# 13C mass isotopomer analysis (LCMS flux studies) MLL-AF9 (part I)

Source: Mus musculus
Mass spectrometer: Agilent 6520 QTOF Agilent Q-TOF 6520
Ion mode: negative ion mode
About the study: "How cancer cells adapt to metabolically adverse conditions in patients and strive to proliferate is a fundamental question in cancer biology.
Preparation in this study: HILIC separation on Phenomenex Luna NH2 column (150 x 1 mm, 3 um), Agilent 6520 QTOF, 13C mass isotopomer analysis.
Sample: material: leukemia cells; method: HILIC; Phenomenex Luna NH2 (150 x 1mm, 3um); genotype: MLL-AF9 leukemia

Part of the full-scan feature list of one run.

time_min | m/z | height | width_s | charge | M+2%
1.37 | 790.595 | 5.9e3 | 70 | - | -
1.45 | 657.523 | 4.8e3 | 75 | - | -
1.47 | 726.543 | 1.2e4 | 56 | 1 | -
1.48 | 842.627 | 7.0e3 | 33 | 1 | -
1.50 | 849.659 | 4.9e3 | 57 | - | -
1.52 | 449.172 | 2.0e4 | 5 | 1 | 35
1.52 | 473.215 | 7.8e3 | 5 | - | -
1.52 | 407.255 | 7.3e3 | 5 | 1 | -
1.53 | 421.142 | 9.0e3 | 6 | - | -
1.57 | 247.040 | 2.1e4 | 9 | 1 | 41
1.57 | 388.131 | 6.1e3 | 9 | - | -
1.58 | 345.088 | 1.0e4 | 9 | - | -
1.60 | 274.051 | 6.4e3 | 9 | 1 | 48
1.60 | 331.103 | 5.5e3 | 9 | - | -
1.62 | 286.911 | 1.0e4 | 9 | 1 | 51
1.63 | 232.924 | 3.0e4 | 9 | - | -
1.63 | 172.957 | 1.8e4 | 9 | - | -
1.63 | 208.934 | 1.6e4 | 9 | - | -
1.63 | 154.946 | 9.6e3 | 9 | - | -
1.63 | 336.898 | 5.0e3 | 9 | 1 | 23
1.65 | 217.002 | 1.5e4 | 12 | 1 | -
1.65 | 210.932 | 8.2e3 | 9 | - | -
1.65 | 634.246 | 7.6e3 | 11 | - | -
1.65 | 144.869 | 5.5e3 | 13 | - | -
1.67 | 616.234 | 8.8e3 | 15 | 1 | 36
1.67 | 146.865 | 5.2e3 | 13 | - | -
1.68 | 540.254 | 7.8e3 | 7 | 1 | -
1.70 | 538.254 | 5.2e3 | 7 | - | -
1.75 | 497.252 | 7.2e3 | 14 | 1 | 50
1.83 | 671.267 | 1.2e4 | 14 | 1 | 44
1.83 | 465.164 | 7.5e3 | 14 | 1 | 18
1.83 | 410.268 | 4.9e3 | 22 | - | -
1.85 | 431.303 | 2.7e4 | 13 | 1 | -
1.85 | 433.315 | 1.5e4 | 15 | 1 | -
1.85 | 695.311 | 9.5e3 | 13 | 1 | -
1.87 | 389.290 | 4.7e5 | 17 | 1 | 5
1.87 | 473.216 | 8.2e4 | 15 | 1 | 6
1.87 | 421.141 | 7.0e4 | 26 | 1 | 35
1.87 | 449.172 | 5.7e4 | 22 | 1 | 35
1.87 | 407.256 | 2.4e4 | 16 | 1 | -
1.87 | 467.312 | 1.6e4 | 27 | - | -
1.88 | 445.185 | 1.1e5 | 16 | 1 | 6
1.88 | 255.231 | 3.0e4 | 15 | 1 | -
1.88 | 409.266 | 1.9e4 | 20 | - | -
1.88 | 205.158 | 5.7e3 | 14 | - | -
1.90 | 726.543 | 2.3e4 | 15 | 1 | -
1.90 | 415.304 | 1.2e4 | 18 | 1 | -
1.90 | 411.266 | 5.6e3 | 14 | - | -
1.90 | 742.539 | 5.1e3 | 14 | - | -
1.92 | 283.263 | 2.0e5 | 18 | 1 | 2
1.92 | 750.543 | 2.6e4 | 15 | 1 | 27
1.92 | 700.528 | 1.3e4 | 15 | - | -
1.92 | 701.548 | 7.0e3 | 6 | - | -
1.92 | 818.488 | 5.1e3 | 17 | 1 | -
1.93 | 728.557 | 1.0e4 | 15 | 1 | -
1.93 | 715.607 | 9.3e3 | 20 | 1 | -
1.93 | 491.356 | 6.9e3 | 12 | - | -
1.95 | 417.320 | 4.4e6 | 20 | 1 | 4
1.95 | 59.014 | 5.8e5 | 21 | 1 | 1
1.95 | 564.343 | 9.8e3 | 15 | 1 | -
2.00 | 445.352 | 4.4e4 | 13 | 1 | 6
2.00 | 551.344 | 1.0e4 | 9 | 1 | 31
2.00 | 426.357 | 6.4e3 | 14 | - | -
2.00 | 703.569 | 5.5e3 | 12 | - | -
2.00 | 533.398 | 5.5e3 | 9 | 1 | -
2.02 | 403.305 | 4.2e4 | 28 | 1 | 11
2.02 | 611.362 | 2.2e4 | 13 | 1 | 28
2.02 | 680.564 | 1.9e4 | 26 | - | -
2.02 | 706.633 | 1.4e4 | 23 | 1 | -
2.02 | 822.582 | 1.3e4 | 17 | 1 | 48
2.02 | 701.588 | 1.3e4 | 24 | 1 | -
2.02 | 818.626 | 1.1e4 | 26 | 1 | 64
2.02 | 847.654 | 1.0e4 | 26 | - | -
2.02 | 708.647 | 9.4e3 | 13 | 1 | -
2.02 | 849.663 | 8.3e3 | 25 | 1 | 37
2.02 | 599.526 | 7.7e3 | 11 | 1 | -
2.02 | 641.572 | 7.7e3 | 23 | - | -
2.02 | 694.658 | 5.7e3 | 14 | - | -
2.02 | 806.599 | 4.6e3 | 8 | 1 | 63
2.03 | 491.344 | 1.7e4 | 11 | 1 | 17
2.03 | 842.630 | 8.7e3 | 25 | 1 | 72
2.03 | 603.477 | 7.5e3 | 13 | - | -
2.03 | 687.404 | 5.6e3 | 10 | 1 | 47
2.03 | 602.522 | 5.6e3 | 12 | - | -
2.03 | 796.565 | 5.1e3 | 17 | 1 | -
2.03 | 411.260 | 4.9e3 | 14 | - | -
2.03 | 673.525 | 4.9e3 | 10 | 1 | 95
2.05 | 646.612 | 4.7e3 | 14 | 1 | -
2.07 | 365.245 | 1.6e5 | 30 | 1 | 35
2.07 | 631.503 | 1.8e4 | 21 | 1 | -
2.07 | 848.659 | 8.5e3 | 28 | - | -
2.08 | 527.317 | 1.2e4 | 14 | 1 | 51
2.08 | 379.260 | 6.7e3 | 25 | - | -
2.08 | 692.640 | 6.1e3 | 9 | - | -
2.10 | 393.276 | 4.7e6 | 18 | 1 | 35
2.10 | 629.486 | 2.2e4 | 12 | 1 | -
2.10 | 688.617 | 1.6e4 | 22 | - | -
2.10 | 588.323 | 8.2e3 | 16 | - | -
2.12 | 627.479 | 2.5e4 | 10 | 1 | -
2.12 | 589.319 | 1.0e4 | 16 | 1 | 21
